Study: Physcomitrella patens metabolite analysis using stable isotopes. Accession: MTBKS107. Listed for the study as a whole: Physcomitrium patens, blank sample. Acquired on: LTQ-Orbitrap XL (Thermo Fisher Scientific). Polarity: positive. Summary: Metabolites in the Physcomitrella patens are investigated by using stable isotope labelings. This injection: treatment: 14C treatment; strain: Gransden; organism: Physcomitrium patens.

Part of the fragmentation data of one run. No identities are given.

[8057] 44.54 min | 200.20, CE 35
```
    182.92  2698
    173.14  1924
    159.21  2421
    145.21  2041
    117.06  3293
    116.06  3022
    103.17  5776
    102.09  8735
    89.07  6089
    88.02  10000
```

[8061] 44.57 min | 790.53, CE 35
```
    772.30  10000
    754.67  441
    754.05  695
    719.25  286
    628.40  352
    620.20  272
    534.23  815
    496.06  257
    478.36  325
    429.07  265
```

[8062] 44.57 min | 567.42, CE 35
```
    549.32  10000
    539.37  1873
    531.36  845
    511.46  717
    455.21  572
    445.31  643
    427.49  928
    413.29  804
    291.19  755
    251.20  536
```

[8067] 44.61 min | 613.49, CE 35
```
    595.45  10000
    577.50  753
    557.54  762
    543.60  502
    539.46  2441
    521.46  3303
    503.51  2050
    489.45  859
    337.36  624
    335.40  689
```

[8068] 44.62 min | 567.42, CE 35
```
    549.39  10000
    539.50  1411
    521.28  737
    511.08  576
    493.18  670
    475.51  745
    445.43  641
    431.39  779
    427.31  956
    375.27  696
```

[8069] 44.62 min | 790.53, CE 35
```
    781.25  297
    773.30  438
    772.41  10000
    771.76  850
    649.36  302
    589.44  290
    586.56  366
    534.49  339
    496.33  347
    478.36  456
```

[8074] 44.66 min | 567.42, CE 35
```
    549.36  10000
    539.46  1136
    531.29  895
    521.57  673
    511.43  729
    475.54  641
    445.42  806
    429.13  602
    427.37  1229
    333.30  636
```

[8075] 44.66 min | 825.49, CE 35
```
    807.41  8467
    782.34  2627
    743.52  3035
    692.93  2725
    684.64  2783
    683.80  3059
    671.74  2588
    663.53  10000
    662.67  4846
    462.59  2910
```

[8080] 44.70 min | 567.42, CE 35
```
    549.30  10000
    539.36  819
    531.33  831
    475.31  663
    445.17  867
    427.41  1542
    413.32  682
    411.41  686
    361.24  775
    349.26  829
```

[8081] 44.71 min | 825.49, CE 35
```
    807.32  7432
    779.42  3240
    735.36  2705
    732.73  4316
    725.26  2374
    684.71  3845
    684.03  9727
    663.39  10000
    556.39  1807
    295.25  1848
```

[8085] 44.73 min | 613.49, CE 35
```
    595.43  10000
    557.45  627
    543.36  678
    539.50  2346
    529.54  531
    521.47  3608
    503.47  1316
    489.42  668
    337.38  670
    335.36  1089
```

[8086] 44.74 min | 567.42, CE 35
```
    549.32  10000
    539.33  770
    531.43  978
    511.36  840
    445.34  928
    427.30  1171
    413.37  768
    411.42  603
    321.24  678
    253.19  699
```

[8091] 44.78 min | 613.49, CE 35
```
    595.48  10000
    557.47  777
    539.47  1824
    521.43  3323
    517.38  620
    503.42  1887
    489.52  813
    337.35  865
    335.38  828
    333.30  598
```

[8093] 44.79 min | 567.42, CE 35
```
    549.30  10000
    539.23  1593
    531.38  767
    493.23  671
    475.36  1268
    445.22  754
    427.39  1008
    413.39  656
    399.30  634
    341.37  648
```

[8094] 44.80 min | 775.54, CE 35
```
    757.37  3826
    739.68  1710
    731.05  589
    721.71  857
    720.97  626
    694.62  571
    637.67  1066
    613.65  10000
    613.04  1974
    611.31  1340
```

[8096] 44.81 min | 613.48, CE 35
```
    596.52  2534
    595.45  10000
    557.56  676
    539.48  1770
    522.49  1108
    521.41  3054
    503.39  1642
    489.37  999
    337.33  1062
    335.38  682
```

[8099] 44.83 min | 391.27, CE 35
```
    374.28  10000
    373.25  2273
    364.41  1755
    356.29  1076
    346.30  1320
    336.25  1521
    296.29  1310
    283.25  1478
    282.13  1195
    149.14  1079
```

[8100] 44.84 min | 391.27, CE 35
```
    375.35  10000
    374.53  2954
    365.42  2032
    357.30  980
    337.30  1047
    336.31  964
    297.28  1016
    283.30  1594
    265.27  998
    155.08  1890
```

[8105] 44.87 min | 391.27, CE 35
```
    374.28  10000
    373.47  3286
    364.36  2499
    356.23  1989
    346.32  1183
    336.31  1611
    318.31  1138
    296.28  1394
    282.30  1763
    234.27  1062
```

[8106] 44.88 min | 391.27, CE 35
```
    375.28  10000
    374.36  2275
    365.29  1652
    357.27  1619
    337.20  1677
    309.38  1262
    297.29  1488
    284.24  1197
    283.21  1979
    155.06  2446
```

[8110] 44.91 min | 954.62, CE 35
```
    792.33  458
    791.61  377
    757.23  690
    697.52  878
    660.44  1365
    659.40  2389
    613.50  10000
    595.44  1021
    571.92  648
    521.42  371
```

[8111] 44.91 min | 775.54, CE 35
```
    757.36  6216
    739.56  1698
    721.36  1255
    703.43  400
    697.42  431
    655.49  523
    637.62  457
    634.33  439
    613.52  10000
    595.38  457
```

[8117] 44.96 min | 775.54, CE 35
```
    757.35  5044
    739.60  2004
    721.49  1016
    703.52  1108
    694.22  501
    677.89  540
    655.43  668
    613.47  10000
    607.40  784
    461.56  592
```

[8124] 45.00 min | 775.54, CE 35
```
    757.27  5132
    739.50  1469
    721.33  1508
    703.54  940
    697.16  901
    679.52  961
    677.57  580
    623.70  690
    613.54  10000
    611.66  781
```

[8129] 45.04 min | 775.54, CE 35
```
    757.36  7896
    739.40  2646
    721.59  1190
    720.89  615
    697.45  610
    655.26  566
    613.58  10000
    612.96  2031
    611.34  966
    595.48  908
```

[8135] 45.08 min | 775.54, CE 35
```
    757.29  6318
    739.37  2024
    721.78  770
    721.17  952
    703.46  487
    697.59  811
    655.25  684
    653.22  485
    613.59  10000
    612.96  3196
```

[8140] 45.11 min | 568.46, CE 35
```
    550.38  192
    450.46  220
    394.48  250
    368.38  10000
    328.33  155
    311.38  748
```

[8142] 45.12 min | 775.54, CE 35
```
    757.31  5840
    756.53  605
    739.44  2927
    721.51  1548
    697.48  911
    679.67  493
    613.58  10000
    612.91  1489
    557.50  548
    444.98  467
```

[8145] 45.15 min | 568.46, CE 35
```
    550.37  138
    450.30  191
    394.39  252
    368.39  10000
    328.41  126
    311.41  718
```

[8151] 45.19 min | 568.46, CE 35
```
    550.38  160
    450.39  184
    394.43  263
    368.35  10000
    328.38  193
    311.33  805
```

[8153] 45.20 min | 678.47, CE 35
```
    660.50  3674
    659.52  2344
    642.53  1370
    609.03  10000
    537.49  1565
    502.76  774
    496.38  1070
    495.57  963
    478.42  1801
    422.38  4187
```

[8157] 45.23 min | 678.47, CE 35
```
    660.50  5742
    659.57  4905
    642.20  1431
    609.28  10000
    608.54  5654
    537.21  2153
    496.32  3420
    495.42  1390
    478.36  3298
    422.24  3735
```

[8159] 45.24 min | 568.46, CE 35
```
    551.38  160
    550.41  424
    450.41  150
    394.54  255
    371.07  109
    368.35  10000
    328.46  175
    311.36  962
```

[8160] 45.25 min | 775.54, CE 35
```
    757.37  5562
    739.42  2629
    721.38  2338
    697.39  978
    631.47  474
    613.67  10000
    613.06  698
    611.52  720
    585.80  467
    479.25  628
```

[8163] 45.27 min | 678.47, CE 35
```
    660.35  5347
    659.38  4270
    641.67  1677
    634.39  1265
    609.40  10000
    608.33  5718
    537.47  1324
    496.28  8628
    478.42  4277
    422.34  4485
```

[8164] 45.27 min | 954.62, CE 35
```
    936.52  557
    918.48  643
    791.56  590
    757.33  1234
    697.40  1486
    660.32  2200
    659.32  6963
    613.44  10000
    595.56  1688
    497.51  531
```

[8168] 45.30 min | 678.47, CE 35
```
    661.52  4006
    660.35  5073
    659.47  5854
    658.57  3696
    642.65  1411
    609.33  4409
    608.31  10000
    495.90  3088
    478.24  3450
    422.35  4365
```

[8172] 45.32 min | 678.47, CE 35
```
    661.49  10000
    660.64  3484
    643.68  2279
    610.38  5776
    605.73  3018
    497.46  2465
    496.43  5586
    479.46  2673
    478.75  3926
    422.26  8311
```

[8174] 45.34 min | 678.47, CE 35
```
    661.38  1879
    660.33  4600
    659.32  7627
    658.47  2395
    609.37  2825
    608.31  10000
    497.33  2947
    496.45  4011
    478.49  2032
    422.38  5903
```

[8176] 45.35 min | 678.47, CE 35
```
    660.90  4060
    610.35  1702
    550.52  1842
    497.45  3054
    496.33  7124
    479.45  3267
    478.51  2380
    423.37  3621
    422.26  10000
    337.62  1982
```

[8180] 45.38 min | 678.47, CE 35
```
    661.46  6001
    660.28  5454
    659.34  5161
    658.46  3970
    610.52  2908
    609.29  3088
    608.30  10000
    496.11  4075
    423.18  2908
    422.31  7446
```

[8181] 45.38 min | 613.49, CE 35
```
    595.41  10000
    577.48  608
    557.39  748
    539.45  2344
    521.44  3347
    503.40  1698
    489.37  728
    337.30  901
    335.30  807
    333.32  663
```

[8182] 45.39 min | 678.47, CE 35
```
    661.43  10000
    635.50  2759
    633.51  1835
    610.46  2091
    538.69  1373
    497.54  3264
    496.60  9395
    495.77  3362
    423.37  4797
    422.43  7095
```

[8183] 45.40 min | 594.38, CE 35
```
    577.59  115
    540.54  171
    539.50  439
    536.34  432
    535.31  691
    534.11  211
    521.49  252
    186.03  267
    185.09  1975
    184.16  10000
```

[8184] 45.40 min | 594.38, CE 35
```
    577.39  399
    576.34  320
    539.43  427
    536.39  301
    535.33  2805
    534.31  6567
    533.18  472
    521.43  290
    185.16  1151
    184.05  10000
```

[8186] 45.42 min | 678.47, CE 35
```
    661.28  6792
    660.20  5459
    659.14  9653
    658.09  2896
    633.35  2922
    609.28  3176
    608.41  6709
    496.23  4011
    478.42  3313
    422.18  10000
```

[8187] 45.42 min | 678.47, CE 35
```
    661.72  6152
    660.96  7070
    587.45  3718
    497.45  10000
    496.52  7529
    495.81  4734
    479.40  5557
    478.29  5571
    423.42  5903
    422.28  9600
```

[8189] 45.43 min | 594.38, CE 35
```
    577.43  153
    539.54  467
    536.40  323
    535.40  481
    534.57  120
    521.50  308
    339.32  120
    186.15  260
    185.09  2289
    184.01  10000
```

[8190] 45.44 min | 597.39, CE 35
```
    579.51  111
    578.37  125
    540.44  133
    536.29  202
    186.11  569
    185.09  2598
    184.06  10000
```

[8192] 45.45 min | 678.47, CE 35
```
    659.79  3015
    641.31  3162
    632.64  4702
    608.82  8530
    607.80  6616
    496.43  6367
    495.73  3965
    478.32  3311
    440.46  3818
    422.21  10000
```

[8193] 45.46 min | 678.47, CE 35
```
    661.33  2651
    660.43  1721
    633.73  1931
    497.47  5034
    496.35  7070
    479.50  2147
    478.30  1472
    441.20  1725
    423.13  2939
    422.27  10000
```

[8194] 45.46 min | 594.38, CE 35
```
    577.42  219
    540.51  144
    539.38  394
    536.43  382
    535.35  1236
    534.38  233
    521.50  227
    186.17  186
    185.04  2013
    184.07  10000
```

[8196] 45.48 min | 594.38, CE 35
```
    577.47  209
    576.28  305
    566.56  218
    539.42  314
    535.30  2006
    534.35  6821
    533.44  830
    521.50  202
    185.10  1057
    184.06  10000
```

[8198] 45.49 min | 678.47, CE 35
```
    660.32  5142
    659.31  10000
    642.57  4116
    609.41  4395
    608.31  8467
    497.23  5645
    496.29  8604
    478.36  8638
    440.35  3223
    422.44  7949
```

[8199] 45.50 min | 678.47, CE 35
```
    661.30  10000
    538.22  2043
    497.44  4402
    496.40  4185
    495.21  2405
    479.17  3862
    440.17  2148
    423.36  4844
    422.31  5981
    339.02  1411
```

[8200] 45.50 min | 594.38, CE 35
```
    578.64  120
    577.35  209
    539.44  394
    536.42  332
    535.33  1466
    534.44  285
    521.42  207
    186.15  204
    185.07  1866
    184.08  10000
```

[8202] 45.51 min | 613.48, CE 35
```
    595.45  10000
    577.53  634
    557.42  717
    543.46  690
    539.38  2352
    521.46  3962
    503.44  1792
    489.44  966
    337.27  707
    335.34  801
```

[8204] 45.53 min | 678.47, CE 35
```
    660.43  5430
    643.20  3840
    559.62  4570
    496.39  4209
    492.28  3669
    478.31  7632
    440.35  6094
    422.25  10000
    363.07  3748
    343.20  4004
```

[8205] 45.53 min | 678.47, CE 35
```
    661.29  6787
    619.65  2205
    618.96  938
    497.46  2961
    496.31  10000
    479.25  3438
    478.18  3840
    440.26  1622
    423.36  3818
    422.29  9487
```

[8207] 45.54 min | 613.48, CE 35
```
    595.45  10000
    577.51  764
    557.58  676
    543.46  616
    539.49  2058
    521.42  3594
    503.35  1610
    489.33  950
    337.34  845
    335.39  1026
```

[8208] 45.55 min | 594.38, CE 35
```
    578.41  225
    577.34  258
    539.44  572
    536.42  608
    535.38  1219
    534.49  279
    521.44  276
    186.13  222
    185.05  2057
    184.10  10000
```

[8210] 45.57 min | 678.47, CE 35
```
    660.37  9810
    609.27  3032
    608.11  4636
    537.06  3384
    497.41  3145
    496.39  10000
    495.64  4333
    478.41  4829
    423.35  3687
    422.18  9312
```

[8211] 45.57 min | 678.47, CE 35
```
    661.77  2515
    661.10  9082
    635.58  1495
    497.34  3491
    496.43  10000
    479.66  2859
    477.89  2136
    423.35  3906
    422.35  6118
    261.20  1521
```

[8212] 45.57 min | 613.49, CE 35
```
    595.45  10000
    577.51  698
    557.50  798
    543.54  856
    539.39  2742
    521.48  3794
    503.36  1602
    489.53  944
    337.22  782
    335.26  1120
```

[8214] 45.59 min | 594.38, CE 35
```
    578.46  349
    577.54  433
    539.35  700
    536.43  646
    535.35  1088
    534.39  276
    521.44  390
    186.09  281
    185.09  2052
    184.10  10000
```

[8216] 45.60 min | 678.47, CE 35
```
    660.36  2478
    659.09  5596
    608.20  2566
    577.70  1667
    497.34  1709
    496.53  7446
    479.64  2246
    459.26  1886
    440.08  1953
    422.34  10000
```

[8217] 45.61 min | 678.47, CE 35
```
    661.69  5078
    660.90  3770
    497.12  8423
    496.03  10000
    479.51  2693
    478.39  3037
    439.93  1541
    423.24  6880
    422.38  6221
    367.39  1454
```

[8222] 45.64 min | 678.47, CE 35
```
    660.34  1774
    659.27  4507
    641.60  1411
    623.41  1195
    608.49  2321
    517.53  1271
    516.15  1765
    496.25  10000
    478.36  4387
    422.40  8726
```

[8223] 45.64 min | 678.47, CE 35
```
    661.49  5742
    643.32  2649
    527.67  2439
    497.50  6675
    496.24  8579
    479.40  4045
    478.38  3811
    423.26  10000
    422.29  9419
    407.20  2593
```

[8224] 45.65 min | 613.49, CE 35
```
    595.44  10000
    577.49  794
    557.60  782
    539.47  2201
    529.43  722
    521.39  3235
    503.48  1558
    489.43  724
    337.38  740
    335.32  668
```

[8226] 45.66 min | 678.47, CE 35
```
    662.30  10000
    644.26  3118
    621.60  1708
    599.03  3862
    561.50  2134
    551.24  1833
    498.24  2534
    479.15  1656
    423.46  3359
    354.20  1949
```

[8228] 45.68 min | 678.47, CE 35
```
    661.50  2281
    660.38  2017
    659.69  2844
    658.78  2095
    609.24  1976
    608.45  3748
    496.43  7744
    495.52  3931
    478.28  2651
    422.38  10000
```

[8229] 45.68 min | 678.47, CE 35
```
    661.38  1813
    553.25  880
    497.49  1602
    496.41  10000
    479.59  870
    478.49  917
    441.44  1078
    440.36  1251
    423.24  6616
    422.19  9487
```

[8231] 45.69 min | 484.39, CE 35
```
    467.15  10000
    327.25  223
    273.01  161
```

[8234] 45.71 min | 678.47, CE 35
```
    661.45  1759
    660.43  2484
    659.40  3538
    642.55  3276
    608.17  2159
    496.43  10000
    495.39  2192
    479.39  1764
    478.21  2629
    422.37  4570
```

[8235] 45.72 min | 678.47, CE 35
```
    661.25  5400
    620.21  2625
    497.24  4707
    496.48  10000
    479.46  5562
    478.46  2297
    423.32  3896
    422.25  8716
    399.09  2122
    291.52  2642
```

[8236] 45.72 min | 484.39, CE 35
```
    467.18  10000
    327.29  201
```

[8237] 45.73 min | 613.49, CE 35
```
    595.45  10000
    577.38  647
    557.54  612
    543.43  643
    539.39  2607
    521.43  3567
    503.47  1659
    489.46  977
    337.28  826
    335.22  907
```

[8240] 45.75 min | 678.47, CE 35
```
    661.36  2202
    660.08  5923
    659.01  6401
    646.58  2438
    642.85  1938
    608.42  2773
    496.33  9829
    478.42  2551
    440.24  2014
    422.53  10000
```

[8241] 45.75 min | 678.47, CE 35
```
    661.34  2294
    505.32  1631
    497.41  1946
    496.49  10000
    495.48  2161
    478.27  2900
    439.89  972
    423.27  5972
    422.37  7549
    365.75  897
```

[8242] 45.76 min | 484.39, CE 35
```
    467.18  10000
    327.16  231
    272.93  176
```

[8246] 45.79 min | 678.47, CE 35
```
    661.33  7861
    660.33  8940
    659.55  5596
    658.77  4976
    643.18  3247
    642.07  3337
    601.30  3809
    496.19  10000
    478.38  4292
    422.11  9370
```

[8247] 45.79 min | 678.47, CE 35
```
    661.23  10000
    643.40  3926
    633.16  1458
    535.47  1542
    507.03  1588
    497.31  6152
    496.40  7354
    479.36  2827
    423.22  3279
    422.29  5884
```

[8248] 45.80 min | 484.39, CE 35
```
    467.19  10000
    327.31  198
    273.03  206
```

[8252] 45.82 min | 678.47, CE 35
```
    661.59  5015
    660.38  9692
    659.30  6299
    608.26  3440
    603.96  2939
    599.86  2496
    496.31  6963
    478.48  3892
    440.37  4980
    422.39  10000
```

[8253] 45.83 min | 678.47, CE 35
```
    661.36  9170
    660.36  2333
    643.50  2571
    625.39  1705
    497.45  5889
    496.53  10000
    479.42  3638
    423.21  1948
    422.19  4810
    392.70  1615
```

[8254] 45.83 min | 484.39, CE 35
```
    467.12  10000
    327.29  302
    272.97  184
```

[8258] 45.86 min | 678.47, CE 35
```
    661.48  7344
    660.69  10000
    659.48  3103
    658.50  3203
    641.46  2556
    516.36  2839
    496.36  6348
    479.79  2502
    423.39  2423
    422.74  4858
```

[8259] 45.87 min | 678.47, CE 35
```
    669.84  3098
    661.50  10000
    660.63  3208
    538.43  2244
    497.38  6191
    496.35  9224
    478.73  3220
    440.40  3269
    423.38  4219
    422.29  4236
```

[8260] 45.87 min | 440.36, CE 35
```
    423.17  10000
```

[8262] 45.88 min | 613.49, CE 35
```
    595.43  10000
    577.59  963
    543.51  698
    539.42  2195
    521.36  3748
    517.37  605
    503.42  1562
    489.40  830
    337.28  991
    335.29  933
```

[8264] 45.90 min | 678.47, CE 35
```
    661.43  2328
    660.41  3982
    659.32  10000
    658.43  2690
    641.35  3606
    608.70  2285
    536.54  2216
    496.41  5874
    478.48  1863
    422.15  4854
```

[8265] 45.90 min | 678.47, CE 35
```
    661.34  10000
    643.45  1674
    587.58  1320
    538.55  1924
    497.45  3027
    496.34  2368
    478.53  1125
    423.28  2014
    422.34  4646
    409.40  932
```

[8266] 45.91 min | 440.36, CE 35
```
    423.20  10000
```

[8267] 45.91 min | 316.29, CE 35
```
    299.27  171
    298.29  1973
    255.26  6938
    106.12  10000
```

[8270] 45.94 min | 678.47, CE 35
```
    661.39  5654
    660.27  10000
    659.49  6973
    658.73  4612
    642.55  3127
    641.54  5508
    536.51  3306
    535.48  3328
    496.33  5698
    422.29  9258
```

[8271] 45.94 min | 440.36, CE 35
```
    423.17  10000
```

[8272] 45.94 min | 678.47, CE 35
```
    661.52  8760
    643.24  2991
    612.62  1692
    569.47  1553
    538.52  3669
    497.56  2581
    496.62  8101
    440.37  2020
    423.45  4731
    422.27  10000
```

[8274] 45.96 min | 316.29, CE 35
```
    299.18  211
    298.32  2101
    255.30  6426
    106.07  10000
```

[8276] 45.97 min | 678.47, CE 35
```
    660.17  4685
    659.23  10000
    643.38  2781
    624.41  3572
    608.43  2316
    537.36  2410
    535.30  2223
    496.41  2568
    423.11  2502
    422.25  7329
```
